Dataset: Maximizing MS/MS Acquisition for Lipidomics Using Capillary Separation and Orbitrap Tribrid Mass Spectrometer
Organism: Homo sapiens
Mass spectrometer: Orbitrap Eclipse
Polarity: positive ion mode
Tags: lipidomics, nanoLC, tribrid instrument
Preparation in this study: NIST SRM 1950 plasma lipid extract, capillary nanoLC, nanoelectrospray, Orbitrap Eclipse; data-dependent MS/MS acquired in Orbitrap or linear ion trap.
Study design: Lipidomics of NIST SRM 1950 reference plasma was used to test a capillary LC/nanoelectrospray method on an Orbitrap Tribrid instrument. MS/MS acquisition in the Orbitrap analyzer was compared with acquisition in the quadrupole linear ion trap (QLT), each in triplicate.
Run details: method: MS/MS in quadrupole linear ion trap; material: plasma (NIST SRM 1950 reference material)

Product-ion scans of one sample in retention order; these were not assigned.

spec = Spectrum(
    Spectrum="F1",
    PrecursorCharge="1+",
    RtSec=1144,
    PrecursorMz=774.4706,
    ms2=[(69.9971, 52), (80.9750, 157), (82.0360, 46), (83.0920, 41), (95.0411, 99), (96.0990, 37), (97.1191, 38), (100.1021, 686), (109.0661, 82), (123.0611, 130), (124.0820, 347), (152.1060, 40), (182.0940, 140), (184.0461, 308), (217.1830, 53), (220.9711, 37), (225.0990, 49), (235.1550, 345), (239.1020, 38), (242.1360, 72), (253.2200, 219), (256.1480, 999), (270.1020, 206), (278.2400, 39), (300.1400, 699), (414.3180, 55), (415.3090, 48), (574.3600, 100)]
)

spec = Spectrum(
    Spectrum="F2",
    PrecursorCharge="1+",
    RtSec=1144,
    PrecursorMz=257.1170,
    ms2=[(55.0050, 110), (57.0101, 999), (68.9520, 113), (71.0650, 93), (83.0400, 65), (95.0260, 147), (99.0701, 59), (105.0100, 92), (108.0500, 91), (109.1230, 134), (119.1240, 82), (121.1130, 82), (123.0640, 126), (133.0640, 156), (136.0170, 54), (145.1530, 132), (147.0621, 139), (149.1410, 70), (159.0610, 79), (161.0660, 92), (163.0140, 79), (173.0660, 118), (183.1160, 85), (187.2180, 117), (201.0740, 453), (211.0301, 57), (215.1691, 60), (239.1850, 87)]
)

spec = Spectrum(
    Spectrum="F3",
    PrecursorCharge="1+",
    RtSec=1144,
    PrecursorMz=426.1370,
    ms2=[(56.9900, 112), (71.0170, 154), (81.0210, 109), (83.0110, 113), (85.0060, 306), (97.1040, 196), (101.0780, 140), (109.0690, 166), (123.0680, 199), (124.0441, 91), (140.0930, 166), (142.0250, 89), (143.0220, 89), (170.0750, 198), (179.1251, 99), (184.1040, 257), (201.8410, 89), (202.1801, 160), (203.0160, 118), (228.9950, 851), (231.0720, 178), (270.9890, 557), (284.7400, 102), (314.2761, 129), (349.1010, 158), (355.8860, 999), (370.2740, 569), (408.4010, 572)]
)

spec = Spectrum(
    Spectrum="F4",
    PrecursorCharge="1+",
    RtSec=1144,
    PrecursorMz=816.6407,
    ms2=[(71.0350, 70), (85.0480, 101), (87.0190, 72), (88.9901, 570), (97.0980, 64), (109.1410, 33), (111.1350, 28), (117.0910, 34), (120.8671, 32), (123.1070, 31), (133.0240, 399), (165.0420, 30), (177.1400, 80), (184.0130, 999), (235.1450, 56), (249.2190, 30), (267.2420, 155), (276.2540, 30), (285.1141, 45), (341.2260, 38), (391.9430, 57), (457.2420, 40), (458.3240, 127), (496.3721, 29), (601.5880, 115), (635.6670, 33), (798.4460, 38), (816.6360, 319)]
)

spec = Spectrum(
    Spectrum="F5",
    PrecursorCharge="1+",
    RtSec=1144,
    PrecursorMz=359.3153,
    ms2=[(56.9651, 999), (57.9940, 250), (67.0000, 174), (68.9540, 253), (70.9311, 633), (72.0000, 255), (81.0370, 292), (83.0440, 281), (84.1161, 163), (85.0701, 419), (86.0951, 153), (95.0600, 550), (96.0720, 279), (97.1040, 420), (98.0920, 148), (99.0760, 121), (109.0800, 330), (110.0860, 124), (111.0980, 203), (123.1420, 133), (124.0921, 137), (129.0010, 103), (149.0520, 121), (211.1040, 232), (229.0100, 158), (287.2000, 104), (305.0890, 446), (343.3160, 904)]
)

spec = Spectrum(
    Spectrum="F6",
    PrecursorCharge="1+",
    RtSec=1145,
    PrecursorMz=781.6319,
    ms2=[(107.0460, 26), (146.9490, 57), (183.8480, 140), (184.1801, 109), (223.1470, 30), (257.1660, 33), (329.3231, 31), (340.2671, 87), (341.3110, 48), (381.2190, 999), (391.4570, 34), (407.3760, 52), (413.1750, 46), (423.3720, 233), (443.0720, 30), (473.3770, 27), (576.5441, 45), (598.2820, 28), (598.6390, 79), (607.3180, 42), (637.7950, 23), (708.4970, 26), (710.6810, 35), (722.5940, 28), (737.7581, 23), (751.3360, 24), (762.4640, 25), (763.6821, 555)]
)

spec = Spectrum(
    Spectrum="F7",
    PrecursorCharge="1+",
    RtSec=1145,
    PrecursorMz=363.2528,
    ms2=[(56.9091, 458), (68.9790, 35), (81.0520, 137), (84.0960, 48), (85.0660, 81), (94.9370, 105), (97.0391, 48), (102.0290, 84), (109.1151, 63), (111.0881, 42), (121.0450, 68), (123.0451, 140), (135.0840, 40), (143.1350, 77), (148.9931, 999), (151.0140, 41), (153.0681, 38), (163.0211, 37), (202.0830, 148), (221.1701, 47), (251.0180, 616), (285.1440, 71), (303.1450, 61), (307.0731, 375), (317.1420, 55), (321.2640, 37), (335.3081, 51), (345.2910, 167)]
)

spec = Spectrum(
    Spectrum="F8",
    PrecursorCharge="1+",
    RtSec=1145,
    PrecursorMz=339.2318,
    ms2=[(54.9810, 70), (57.0360, 216), (67.0320, 63), (69.0201, 159), (71.0651, 95), (81.0900, 108), (83.0610, 168), (85.0670, 67), (95.0631, 140), (97.1000, 147), (107.0470, 42), (111.1411, 75), (121.1080, 96), (123.1270, 42), (125.1141, 41), (135.0771, 55), (139.1270, 35), (147.0720, 44), (149.0980, 43), (163.1660, 40), (171.0270, 33), (175.1280, 93), (185.0860, 55), (189.0470, 57), (198.9840, 50), (265.2250, 63), (283.2420, 999), (321.2740, 71)]
)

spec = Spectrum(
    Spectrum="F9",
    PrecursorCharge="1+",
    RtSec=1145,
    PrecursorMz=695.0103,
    ms2=[(184.1990, 99), (357.0240, 136), (384.7601, 292), (385.1260, 135), (385.8050, 100), (399.7930, 184), (400.9150, 135), (416.2690, 70), (426.9810, 80), (427.3130, 107), (427.9580, 75), (441.8200, 241), (468.7111, 356), (469.1700, 260), (483.4350, 118), (483.9260, 163), (485.1131, 72), (510.6660, 148), (510.9970, 443), (511.3660, 75), (511.7880, 125), (525.9080, 574), (552.9080, 999), (553.9601, 98), (556.4950, 84), (557.6780, 132), (585.0690, 231), (634.8040, 359)]
)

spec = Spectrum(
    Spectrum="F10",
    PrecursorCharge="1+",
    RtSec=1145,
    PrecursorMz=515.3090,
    ms2=[(79.1151, 46), (81.0450, 42), (88.0870, 56), (97.0881, 76), (104.0960, 25), (119.0990, 69), (121.1271, 21), (125.0080, 105), (137.1680, 26), (150.9110, 28), (184.0870, 48), (247.1301, 48), (265.1650, 21), (273.1620, 24), (291.1840, 41), (307.1060, 28), (317.0211, 25), (345.3370, 26), (347.1461, 176), (359.3701, 22), (385.2990, 40), (403.2890, 999), (413.3051, 600), (441.2320, 79), (444.2830, 22), (459.2870, 693), (497.3630, 93), (497.7770, 24)]
)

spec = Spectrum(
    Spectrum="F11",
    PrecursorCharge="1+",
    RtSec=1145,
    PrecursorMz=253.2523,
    ms2=[(56.9390, 999), (58.9730, 126), (67.0751, 289), (69.0230, 489), (71.0721, 304), (81.0950, 538), (83.0580, 321), (94.9950, 721), (96.9990, 270), (98.9880, 812), (109.0060, 557), (113.1411, 134), (121.1471, 244), (123.1010, 471), (137.0390, 250), (141.0201, 464), (151.0170, 161), (155.1000, 228), (159.1380, 122), (168.9800, 151), (179.0001, 309), (193.0170, 145), (197.1400, 857), (211.1351, 326), (217.1501, 148), (225.1391, 216), (228.9600, 257), (235.1160, 402)]
)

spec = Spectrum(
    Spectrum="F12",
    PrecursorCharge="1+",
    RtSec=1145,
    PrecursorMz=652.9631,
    ms2=[(73.0441, 70), (183.9881, 122), (355.7480, 346), (383.6861, 90), (398.4830, 89), (425.7671, 472), (439.8971, 119), (440.8480, 281), (444.3800, 99), (455.0220, 74), (467.8670, 502), (470.4940, 74), (472.0540, 88), (481.8450, 103), (482.8110, 307), (483.1500, 76), (485.8270, 110), (509.9781, 430), (510.4160, 84), (510.8751, 106), (524.7510, 189), (525.2020, 250), (529.1161, 156), (551.9870, 999), (552.5890, 110), (583.8721, 196), (591.8510, 78), (620.0121, 79)]
)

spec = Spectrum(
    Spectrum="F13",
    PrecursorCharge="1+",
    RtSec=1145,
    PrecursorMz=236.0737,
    ms2=[(56.0221, 281), (57.0191, 515), (57.9640, 140), (58.9100, 30), (70.9300, 28), (76.9990, 91), (81.1090, 44), (87.1130, 36), (95.0150, 534), (96.0421, 28), (102.1000, 37), (104.0210, 348), (105.0201, 143), (107.1351, 42), (123.9260, 33), (133.8910, 27), (134.9960, 102), (140.9641, 587), (143.0300, 33), (149.0571, 32), (159.0940, 47), (170.9960, 64), (177.0391, 52), (179.1160, 185), (180.1040, 384), (194.1970, 30), (218.1551, 69), (218.9861, 999)]
)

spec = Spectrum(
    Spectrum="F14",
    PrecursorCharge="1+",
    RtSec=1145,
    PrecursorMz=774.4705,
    ms2=[(70.0051, 79), (82.0050, 172), (100.0690, 950), (101.0920, 206), (121.1250, 99), (123.1390, 171), (124.0161, 597), (125.1270, 184), (138.0741, 999), (139.0831, 240), (146.9250, 134), (152.1791, 156), (182.1060, 240), (184.0280, 547), (235.1550, 94), (236.2910, 110), (254.2080, 109), (256.0861, 919), (257.1410, 572), (270.1460, 205), (271.1500, 148), (296.2340, 316), (297.2330, 364), (300.1060, 937), (301.0970, 417), (462.2950, 84), (575.2780, 158), (592.4141, 133)]
)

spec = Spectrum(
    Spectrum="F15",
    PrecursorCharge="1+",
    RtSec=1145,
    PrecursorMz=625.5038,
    ms2=[(70.9490, 149), (81.0210, 127), (85.0530, 214), (95.1060, 280), (113.0390, 182), (121.0370, 178), (139.0970, 171), (148.9601, 351), (165.0830, 146), (167.0050, 270), (221.1670, 583), (222.0580, 364), (225.0270, 522), (226.0441, 384), (239.0630, 890), (239.9850, 396), (241.2181, 189), (277.1740, 696), (295.1800, 777), (296.1190, 440), (299.0740, 282), (300.0730, 294), (313.2860, 999), (351.3541, 235), (369.1510, 372), (370.0970, 321), (589.4531, 214), (607.4670, 138)]
)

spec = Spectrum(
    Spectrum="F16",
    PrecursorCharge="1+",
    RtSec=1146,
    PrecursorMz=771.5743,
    ms2=[(102.0991, 25), (149.0140, 51), (166.9740, 41), (184.0020, 633), (185.1501, 66), (221.0550, 53), (222.0511, 26), (225.0781, 38), (239.0480, 159), (239.9670, 36), (295.0470, 34), (298.2560, 27), (299.0480, 64), (300.0311, 29), (301.1790, 60), (302.0930, 100), (315.1850, 33), (381.2670, 45), (413.2550, 598), (414.2810, 999), (415.3670, 850), (433.2920, 31), (508.9561, 42), (513.1960, 25), (540.8621, 25), (550.8840, 27), (618.8900, 48), (755.4590, 59)]
)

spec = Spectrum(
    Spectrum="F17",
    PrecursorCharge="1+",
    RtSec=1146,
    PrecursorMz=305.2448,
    ms2=[(54.9721, 120), (56.9310, 102), (69.0800, 130), (71.0490, 56), (73.0420, 92), (80.9540, 68), (82.9111, 66), (87.0300, 38), (93.1080, 65), (97.1031, 114), (98.1060, 48), (99.0370, 999), (110.9531, 54), (112.0680, 67), (113.0480, 177), (123.0391, 66), (134.0380, 47), (136.0480, 65), (145.0640, 40), (163.1010, 46), (165.9791, 55), (168.1340, 47), (174.0321, 38), (186.9880, 41), (207.1280, 39), (224.1341, 45), (264.2740, 42), (288.0471, 134)]
)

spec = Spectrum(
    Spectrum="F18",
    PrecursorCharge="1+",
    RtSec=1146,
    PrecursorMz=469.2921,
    ms2=[(74.0390, 72), (80.0070, 90), (81.0660, 69), (84.0320, 47), (85.0490, 47), (95.1191, 88), (100.1090, 165), (102.1251, 89), (123.1070, 189), (142.0301, 44), (143.0970, 69), (145.0521, 56), (175.1110, 81), (177.1241, 46), (202.0580, 66), (216.1500, 58), (237.1201, 637), (237.7550, 64), (238.1520, 427), (238.7330, 73), (255.2050, 880), (256.1071, 999), (274.0720, 43), (284.7630, 77), (411.2200, 92), (417.2830, 83), (435.3011, 54), (452.3210, 89)]
)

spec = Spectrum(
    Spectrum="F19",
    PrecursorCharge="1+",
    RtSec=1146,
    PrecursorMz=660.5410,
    ms2=[(133.0600, 169), (184.0701, 994), (270.3130, 951), (271.2231, 537), (277.2610, 665), (278.2151, 640), (295.2280, 438), (296.2800, 472), (302.0540, 142), (303.1851, 209), (313.3160, 982), (313.8531, 213), (314.3401, 999), (334.1781, 192), (351.3430, 294), (352.2160, 456), (381.1950, 178), (453.6541, 176), (468.9950, 144), (495.7211, 417), (498.5160, 205), (510.7750, 264), (537.8741, 267), (590.5560, 750), (608.3860, 457), (619.8400, 300), (625.3641, 152), (626.6091, 164)]
)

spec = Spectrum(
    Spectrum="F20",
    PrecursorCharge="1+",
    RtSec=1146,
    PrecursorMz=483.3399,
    ms2=[(80.9770, 67), (85.1131, 43), (89.0661, 46), (97.0420, 91), (104.0800, 73), (109.0900, 50), (111.0370, 37), (123.1201, 78), (125.0410, 613), (143.0320, 56), (147.0021, 38), (183.9930, 88), (185.0351, 34), (189.0701, 54), (202.0311, 70), (216.0650, 61), (234.0861, 58), (284.2980, 68), (284.8280, 81), (371.1480, 35), (381.0410, 94), (381.4510, 107), (385.2420, 33), (391.7860, 76), (423.2940, 65), (427.2510, 999), (447.1870, 35), (465.2260, 75)]
)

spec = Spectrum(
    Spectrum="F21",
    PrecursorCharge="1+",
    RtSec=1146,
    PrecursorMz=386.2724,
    ms2=[(57.0440, 90), (71.0810, 89), (72.9221, 250), (74.0020, 104), (81.0151, 71), (91.0830, 218), (92.0140, 96), (95.0820, 149), (99.0120, 110), (101.0391, 92), (109.0871, 68), (148.9500, 191), (149.9540, 143), (166.9540, 181), (167.9521, 94), (219.0320, 141), (221.1270, 309), (222.1010, 520), (225.0360, 875), (226.0020, 999), (226.9820, 152), (227.9610, 142), (239.0380, 327), (240.0860, 411), (244.9711, 117), (296.0870, 201), (300.0490, 296), (368.2591, 151)]
)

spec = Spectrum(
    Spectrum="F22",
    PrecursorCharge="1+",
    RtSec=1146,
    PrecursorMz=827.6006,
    ms2=[(103.9391, 21), (161.2040, 16), (171.0730, 15), (183.9700, 313), (185.0640, 18), (237.1001, 125), (255.1490, 128), (273.1460, 34), (301.9150, 15), (329.1720, 22), (381.2910, 76), (381.7120, 33), (385.1340, 21), (413.0990, 33), (436.8850, 24), (437.2100, 44), (469.2680, 999), (471.1001, 28), (485.1550, 29), (497.1340, 30), (503.0600, 17), (537.1470, 41), (579.4810, 18), (668.8671, 28), (730.5030, 33), (739.7601, 16), (753.1421, 20), (754.4320, 19)]
)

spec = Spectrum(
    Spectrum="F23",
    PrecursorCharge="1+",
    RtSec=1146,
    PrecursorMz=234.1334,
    ms2=[(44.9081, 326), (54.9011, 210), (57.0011, 239), (58.9760, 62), (68.9781, 66), (70.9990, 67), (81.0350, 64), (83.0750, 101), (89.0420, 70), (93.0481, 55), (99.0220, 52), (101.0710, 152), (111.0710, 494), (122.0871, 78), (128.8390, 61), (146.1000, 72), (146.9621, 101), (155.0311, 852), (160.1190, 70), (173.1110, 999), (174.1031, 79), (177.9921, 47), (199.0791, 170), (206.1820, 184), (216.1941, 95), (217.1450, 823), (217.9480, 71), (218.2480, 99)]
)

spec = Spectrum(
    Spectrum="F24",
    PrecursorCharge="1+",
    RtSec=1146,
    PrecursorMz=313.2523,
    ms2=[(54.9970, 22), (56.9591, 93), (71.0101, 22), (81.0480, 12), (91.0281, 999), (95.1300, 16), (99.0471, 53), (148.9301, 504), (201.0850, 13), (223.1730, 11), (225.0580, 48), (227.0851, 14), (241.0560, 13), (257.1260, 40), (295.2560, 25)]
)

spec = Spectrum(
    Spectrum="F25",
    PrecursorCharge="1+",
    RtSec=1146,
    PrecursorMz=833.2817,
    ms2=[(95.0341, 76), (148.9450, 126), (167.0410, 44), (184.0710, 195), (221.0550, 121), (225.0971, 61), (235.0830, 163), (239.0981, 167), (267.1931, 999), (276.1431, 99), (282.2120, 117), (284.9180, 157), (295.1820, 360), (299.0100, 192), (299.9260, 80), (300.2460, 63), (319.8480, 57), (320.1990, 56), (355.1110, 451), (356.0820, 243), (358.8930, 70), (359.8560, 54), (360.1750, 46), (414.9451, 89), (415.9010, 69), (429.1720, 100), (490.2130, 45), (651.5680, 43)]
)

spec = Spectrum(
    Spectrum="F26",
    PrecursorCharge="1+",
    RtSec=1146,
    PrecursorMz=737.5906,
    ms2=[(97.0681, 17), (184.0541, 51), (211.0110, 19), (262.2371, 20), (266.3000, 16), (320.1110, 16), (339.2730, 17), (340.2640, 23), (346.2260, 16), (379.2171, 252), (381.1960, 82), (381.6581, 19), (384.9220, 19), (395.2701, 20), (406.3230, 23), (413.0500, 15), (413.4061, 30), (518.3541, 15), (586.1880, 15), (595.0040, 16), (666.5750, 24), (677.1251, 19), (677.5580, 174), (678.0081, 20), (693.5240, 19), (719.6130, 37), (720.1011, 19), (737.5820, 999)]
)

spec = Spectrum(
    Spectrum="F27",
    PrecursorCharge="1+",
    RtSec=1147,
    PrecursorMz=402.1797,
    ms2=[(72.9640, 125), (91.0480, 216), (99.0110, 914), (100.0220, 340), (129.0280, 116), (149.0990, 240), (150.0250, 200), (166.9830, 300), (168.0070, 150), (171.0480, 269), (185.0430, 103), (221.1010, 340), (222.1180, 542), (224.9931, 879), (226.0090, 999), (227.0280, 140), (227.9161, 119), (239.0361, 402), (240.0480, 619), (291.0710, 392), (295.0500, 263), (296.0520, 933), (299.0740, 186), (300.0780, 381), (314.1220, 251), (329.2510, 101), (347.1500, 484), (385.3040, 176)]
)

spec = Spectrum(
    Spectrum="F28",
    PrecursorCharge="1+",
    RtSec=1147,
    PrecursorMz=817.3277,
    ms2=[(70.0460, 36), (71.0070, 46), (81.1150, 47), (82.9461, 42), (83.9550, 78), (85.0221, 66), (86.0111, 999), (87.0300, 153), (96.9540, 56), (100.1401, 30), (104.0720, 31), (111.0010, 30), (112.0500, 39), (124.0540, 37), (130.0260, 176), (134.9740, 52), (162.8690, 29), (184.0901, 267), (264.1920, 39), (368.2480, 28), (399.1140, 44), (419.0940, 39), (518.0560, 59), (542.0500, 32), (542.4430, 31), (586.0240, 49), (586.3730, 41), (766.1740, 31)]
)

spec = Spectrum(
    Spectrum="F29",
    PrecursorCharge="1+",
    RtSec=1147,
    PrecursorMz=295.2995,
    ms2=[(56.9841, 129), (67.0460, 14), (69.0480, 25), (71.0411, 44), (73.0090, 236), (81.0540, 23), (83.0751, 38), (85.0551, 27), (91.0731, 228), (95.0581, 40), (97.1131, 22), (109.0061, 32), (123.0370, 29), (133.1100, 19), (137.0480, 26), (161.0990, 14), (164.9931, 19), (175.1561, 25), (179.1750, 15), (193.1331, 19), (203.1110, 15), (221.1060, 60), (225.0280, 999), (226.9901, 155), (229.0440, 24), (239.0650, 41), (249.1611, 30), (277.1740, 38)]
)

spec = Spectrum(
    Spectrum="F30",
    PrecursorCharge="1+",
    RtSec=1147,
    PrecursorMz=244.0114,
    ms2=[(54.9221, 679), (56.9300, 35), (68.9851, 21), (73.0440, 183), (80.9721, 30), (83.0380, 999), (85.0010, 100), (97.1260, 31), (102.0510, 23), (103.0711, 29), (112.0531, 70), (121.1161, 21), (131.9960, 57), (137.9970, 20), (141.0100, 23), (142.1870, 20), (156.0541, 19), (157.9580, 67), (159.9561, 302), (169.9151, 38), (181.1390, 23), (183.9640, 35), (187.9821, 39), (213.9750, 30), (215.8630, 90), (216.2710, 49), (225.8751, 29), (233.8470, 25)]
)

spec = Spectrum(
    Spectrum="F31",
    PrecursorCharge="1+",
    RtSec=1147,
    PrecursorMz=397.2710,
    ms2=[(66.9160, 302), (68.9800, 571), (70.9710, 349), (73.0251, 214), (81.0650, 669), (83.0180, 922), (84.0910, 300), (86.0020, 255), (86.9630, 387), (95.1020, 999), (96.0770, 236), (97.0820, 504), (105.0100, 418), (109.1090, 750), (111.0380, 492), (112.0950, 217), (114.0381, 256), (119.0081, 414), (135.1340, 235), (143.0720, 312), (162.8240, 219), (247.1940, 346), (253.0471, 297), (299.0981, 225), (334.3690, 241), (342.2341, 293), (363.2900, 363), (381.3130, 253)]
)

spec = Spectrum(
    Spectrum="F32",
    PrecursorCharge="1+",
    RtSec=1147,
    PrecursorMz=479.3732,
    ms2=[(71.0720, 150), (73.0540, 132), (88.0380, 479), (89.0450, 162), (91.0461, 105), (153.0090, 110), (221.1090, 111), (221.9910, 123), (223.0320, 316), (224.0200, 262), (225.9740, 93), (239.0090, 121), (240.0950, 139), (282.2140, 85), (285.1511, 104), (286.0320, 219), (297.0700, 145), (298.0940, 151), (299.1510, 377), (300.0980, 589), (355.0470, 338), (356.0760, 999), (371.0381, 84), (372.0891, 294), (419.4720, 213), (423.3980, 105), (443.4280, 115), (461.3920, 247)]
)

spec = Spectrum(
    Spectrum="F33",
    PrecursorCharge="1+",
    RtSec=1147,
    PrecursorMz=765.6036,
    ms2=[(82.9070, 46), (114.9571, 44), (149.1341, 56), (184.0780, 999), (189.1410, 52), (284.9180, 47), (310.1110, 54), (336.0520, 43), (340.0961, 46), (375.1731, 64), (379.1690, 50), (381.4041, 190), (382.2160, 60), (389.0811, 69), (395.2131, 42), (407.3021, 322), (408.1841, 199), (414.3631, 42), (526.3090, 44), (575.6010, 53), (583.3700, 114), (600.6700, 51), (607.4760, 43), (625.3250, 81), (692.2870, 61), (707.4451, 78), (710.4850, 58), (748.6050, 882)]
)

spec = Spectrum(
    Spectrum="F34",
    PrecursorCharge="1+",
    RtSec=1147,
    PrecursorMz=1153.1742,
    ms2=[(84.0760, 35), (103.9661, 50), (146.8700, 40), (154.0990, 733), (168.0190, 507), (170.8780, 32), (171.2140, 191), (197.1871, 54), (215.1860, 80), (229.1941, 68), (248.0520, 46), (289.0700, 999), (315.3120, 41), (399.4540, 40), (463.0050, 58), (542.3550, 38), (577.2610, 767), (595.2230, 261), (645.0950, 34), (675.2590, 160), (677.6480, 50), (704.8520, 31), (871.2050, 65), (890.9750, 37), (891.4670, 42), (909.3400, 71), (989.2040, 47), (990.9900, 31)]
)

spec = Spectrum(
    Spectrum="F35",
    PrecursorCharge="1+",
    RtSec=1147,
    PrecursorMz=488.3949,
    ms2=[(56.9890, 50), (67.0111, 129), (69.0251, 32), (70.9710, 38), (74.0820, 117), (83.0781, 54), (84.8700, 46), (94.9941, 62), (109.0610, 36), (118.0060, 37), (119.0751, 293), (123.0770, 99), (127.0780, 42), (135.1260, 43), (141.1111, 47), (146.9270, 32), (187.0940, 308), (202.1120, 40), (241.1720, 32), (267.1860, 34), (284.0220, 35), (341.2010, 999), (347.2530, 205), (376.0550, 97), (432.4491, 57), (453.3810, 545), (453.7650, 40), (470.3911, 68)]
)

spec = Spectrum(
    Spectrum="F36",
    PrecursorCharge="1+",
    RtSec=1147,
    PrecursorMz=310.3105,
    ms2=[(54.9450, 95), (56.9200, 224), (69.0380, 182), (71.0700, 95), (73.0220, 199), (81.0210, 78), (83.0780, 162), (85.0450, 61), (90.9740, 209), (95.1030, 110), (97.0420, 106), (109.1310, 135), (111.0800, 102), (121.1410, 39), (123.1391, 73), (135.0320, 78), (149.0890, 55), (173.0390, 46), (185.0841, 44), (213.1830, 49), (221.0540, 972), (223.1760, 63), (225.0370, 442), (226.9570, 90), (239.0370, 999), (241.1620, 50), (255.0971, 150), (293.1880, 136)]
)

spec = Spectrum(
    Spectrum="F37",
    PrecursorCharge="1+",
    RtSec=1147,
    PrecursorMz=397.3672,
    ms2=[(54.9400, 178), (56.9810, 553), (67.0410, 270), (68.9880, 488), (71.0950, 401), (81.0840, 709), (85.0530, 294), (95.0530, 999), (97.1150, 725), (111.0971, 516), (112.0500, 150), (119.0610, 402), (123.1330, 545), (125.1121, 161), (133.0830, 168), (135.0560, 182), (137.0381, 249), (149.0220, 140), (151.0930, 147), (165.0941, 277), (285.2850, 139), (333.3091, 224), (340.3430, 201), (341.1650, 304), (343.3250, 248), (361.2460, 458), (369.6561, 152), (379.3480, 341)]
)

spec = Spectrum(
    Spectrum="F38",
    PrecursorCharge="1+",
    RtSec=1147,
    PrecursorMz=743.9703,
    ms2=[(69.0230, 186), (71.0380, 74), (73.9570, 73), (83.0670, 198), (85.0301, 65), (97.0080, 144), (111.1181, 76), (112.0151, 32), (126.0101, 29), (140.0710, 22), (154.1100, 32), (210.0870, 31), (266.2640, 197), (287.2821, 24), (412.7220, 42), (420.9351, 22), (427.7201, 25), (454.7290, 45), (469.8391, 32), (490.0780, 999), (496.8141, 63), (511.8840, 57), (534.0560, 345), (534.7501, 23), (538.9210, 84), (620.9470, 118), (660.0470, 30), (700.2451, 38)]
)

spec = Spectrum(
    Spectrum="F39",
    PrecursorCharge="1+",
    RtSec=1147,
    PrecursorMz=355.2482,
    ms2=[(56.9560, 100), (67.0621, 24), (71.0380, 60), (72.9881, 689), (75.0070, 38), (81.0670, 37), (83.0520, 46), (85.0620, 38), (91.0490, 558), (95.0720, 76), (97.0790, 31), (109.0950, 51), (111.1320, 25), (113.1181, 23), (123.0841, 36), (137.0740, 22), (149.1300, 22), (189.0880, 22), (243.0760, 21), (249.1671, 62), (267.1430, 45), (268.9861, 147), (285.0110, 999), (295.2060, 24), (299.1680, 40), (313.2160, 53), (327.1570, 28), (337.2280, 40)]
)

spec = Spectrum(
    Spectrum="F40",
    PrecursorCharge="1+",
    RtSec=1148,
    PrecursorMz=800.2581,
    ms2=[(68.9630, 26), (70.9790, 27), (80.9800, 30), (83.1190, 19), (86.1061, 92), (94.9990, 44), (97.0210, 27), (109.1200, 20), (149.0251, 93), (149.9381, 24), (151.0220, 26), (184.1490, 126), (222.2610, 38), (261.1660, 36), (279.2450, 112), (556.8760, 71), (569.6840, 21), (570.0270, 40), (570.6921, 40), (571.1430, 19), (583.9901, 28), (598.1401, 46), (612.0530, 127), (612.4640, 29), (626.1620, 41), (655.2061, 43), (684.1340, 999), (684.7610, 41)]
)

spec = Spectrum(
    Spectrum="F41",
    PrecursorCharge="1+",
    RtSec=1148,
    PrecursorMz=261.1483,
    ms2=[(54.9370, 340), (56.9761, 787), (66.9280, 158), (68.9951, 217), (71.0590, 255), (79.0380, 155), (81.1130, 291), (82.8970, 143), (93.0790, 297), (95.0941, 248), (96.9680, 167), (107.0540, 278), (114.0041, 146), (120.9451, 426), (123.1200, 222), (129.0450, 245), (135.1220, 276), (137.1711, 181), (147.0290, 185), (149.0180, 999), (159.0670, 245), (159.8820, 230), (200.9970, 230), (203.1250, 171), (204.8770, 244), (219.0640, 533), (233.0440, 138), (243.0690, 316)]
)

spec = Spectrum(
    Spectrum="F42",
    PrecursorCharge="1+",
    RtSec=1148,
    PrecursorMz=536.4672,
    ms2=[(59.9051, 192), (69.0420, 107), (73.0220, 65), (81.0491, 58), (83.1141, 129), (85.0120, 878), (85.9820, 34), (97.0831, 121), (104.0780, 200), (111.0651, 85), (125.0490, 49), (135.0710, 56), (143.9830, 69), (149.0150, 183), (167.0750, 141), (184.0700, 130), (221.0201, 59), (223.0670, 85), (239.2220, 48), (240.1080, 64), (281.0441, 199), (283.0750, 67), (297.1000, 39), (298.9410, 999), (345.0270, 89), (359.1010, 175), (395.2281, 53), (415.0811, 254)]
)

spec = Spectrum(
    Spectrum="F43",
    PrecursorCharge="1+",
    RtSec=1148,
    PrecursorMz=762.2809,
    ms2=[(68.9680, 79), (97.1280, 168), (168.0330, 86), (184.1671, 195), (238.9351, 64), (240.2800, 158), (241.1890, 50), (266.3231, 115), (267.1360, 122), (283.0651, 69), (285.2130, 85), (327.1091, 79), (393.2701, 999), (405.2341, 157), (490.0650, 632), (490.9101, 211), (491.2241, 154), (534.0780, 299), (534.7300, 105), (535.2920, 161), (548.2531, 78), (618.0820, 61), (645.2761, 51), (647.5300, 65), (693.0590, 56), (703.1010, 51), (731.5010, 60), (745.2370, 533)]
)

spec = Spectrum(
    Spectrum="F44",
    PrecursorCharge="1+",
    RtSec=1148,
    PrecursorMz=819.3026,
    ms2=[(81.1051, 89), (82.9920, 40), (85.9830, 94), (95.0780, 93), (97.0540, 42), (123.1561, 56), (137.0720, 69), (148.9020, 47), (161.1260, 45), (167.9871, 73), (184.1080, 160), (185.0461, 72), (245.2431, 60), (262.2401, 75), (263.1490, 212), (279.8370, 45), (280.2361, 999), (280.8351, 49), (281.1970, 54), (299.1270, 78), (306.2560, 584), (323.2691, 39), (324.2540, 65), (398.1001, 38), (429.4510, 46), (449.2450, 75), (525.0740, 45), (784.2880, 229)]
)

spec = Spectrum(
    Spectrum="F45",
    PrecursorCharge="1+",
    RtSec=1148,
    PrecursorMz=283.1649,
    ms2=[(54.9271, 108), (57.0161, 36), (69.0640, 24), (71.0680, 22), (81.0360, 11), (83.1161, 21), (88.0500, 369), (95.0970, 13), (109.1361, 10), (111.1351, 11), (121.1251, 14), (142.0771, 999), (147.0690, 14), (175.0161, 10), (268.9440, 15)]
)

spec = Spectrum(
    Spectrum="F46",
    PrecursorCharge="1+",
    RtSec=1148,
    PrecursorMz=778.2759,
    ms2=[(71.0740, 225), (81.0051, 734), (87.9390, 216), (95.0870, 209), (123.0990, 270), (129.0691, 515), (142.1560, 879), (146.8441, 233), (184.1420, 999), (185.1240, 352), (389.4411, 373), (413.2211, 359), (421.2530, 212), (429.7150, 209), (430.1100, 259), (470.8860, 218), (489.9110, 339), (490.3090, 225), (491.1820, 606), (512.4261, 205), (513.0880, 255), (513.9971, 227), (517.7761, 431), (529.9520, 330), (633.3011, 255), (719.4681, 442), (744.2250, 223), (761.2100, 233)]
)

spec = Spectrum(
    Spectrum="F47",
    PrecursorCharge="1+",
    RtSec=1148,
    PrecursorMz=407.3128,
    ms2=[(56.9381, 298), (68.9881, 153), (71.0510, 96), (81.0631, 146), (83.0870, 146), (85.0560, 107), (89.0011, 60), (95.1010, 167), (97.0870, 167), (109.0701, 236), (121.0280, 64), (123.1100, 236), (127.0680, 136), (137.0700, 73), (149.0010, 90), (151.0441, 66), (165.0331, 206), (181.0201, 60), (238.8810, 116), (239.2030, 104), (267.0970, 96), (283.1100, 104), (295.2150, 659), (339.0401, 68), (351.2881, 999), (361.2610, 367), (371.3950, 81), (389.3210, 527)]
)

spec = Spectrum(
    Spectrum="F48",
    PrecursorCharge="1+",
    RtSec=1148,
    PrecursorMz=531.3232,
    ms2=[(71.0090, 12), (79.0160, 11), (86.0840, 21), (104.0770, 268), (105.1130, 113), (106.0960, 25), (119.0950, 187), (133.1151, 22), (184.0390, 323), (185.0470, 150), (186.0641, 107), (213.0510, 68), (269.1021, 163), (287.1111, 11), (325.1601, 338), (343.1711, 19), (345.2970, 13), (348.2220, 13), (363.1510, 75), (365.3990, 12), (383.3571, 33), (401.1230, 33), (419.2440, 614), (419.7720, 12), (457.2570, 17), (470.1311, 32), (475.3150, 999), (513.3900, 144)]
)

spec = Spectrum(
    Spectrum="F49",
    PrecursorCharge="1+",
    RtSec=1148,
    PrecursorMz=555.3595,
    ms2=[(80.9910, 73), (102.0970, 53), (123.1441, 218), (124.0881, 70), (216.2341, 140), (281.1451, 76), (282.0770, 61), (284.2550, 53), (293.0910, 448), (340.3530, 480), (341.3730, 999), (345.1160, 104), (349.2120, 102), (355.2810, 118), (385.3681, 63), (401.2820, 512), (413.2591, 134), (414.3010, 470), (441.2560, 285), (443.2841, 476), (457.2340, 645), (457.6730, 66), (497.3441, 75), (499.3460, 977), (502.3140, 58), (513.1490, 84), (513.4540, 121), (537.4301, 120)]
)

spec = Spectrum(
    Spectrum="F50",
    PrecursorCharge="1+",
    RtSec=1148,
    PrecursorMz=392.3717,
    ms2=[(58.0510, 24), (72.0881, 47), (148.9671, 999), (149.9261, 501), (166.9990, 103), (168.0110, 54)]
)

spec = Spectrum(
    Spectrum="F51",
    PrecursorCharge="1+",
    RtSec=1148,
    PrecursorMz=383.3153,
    ms2=[(57.0071, 800), (68.9650, 274), (71.0971, 999), (83.0701, 517), (85.0110, 331), (95.0950, 837), (97.1340, 399), (109.0530, 606), (121.1320, 233), (123.1640, 407), (135.1140, 267), (137.0901, 212), (147.0900, 303), (149.1340, 308), (161.1221, 241), (163.0900, 205), (175.1151, 359), (177.1440, 163), (189.1640, 254), (197.0240, 180), (203.1351, 245), (215.1460, 221), (259.2791, 167), (271.1000, 240), (301.3491, 747), (313.3240, 450), (327.1680, 364), (365.2491, 505)]
)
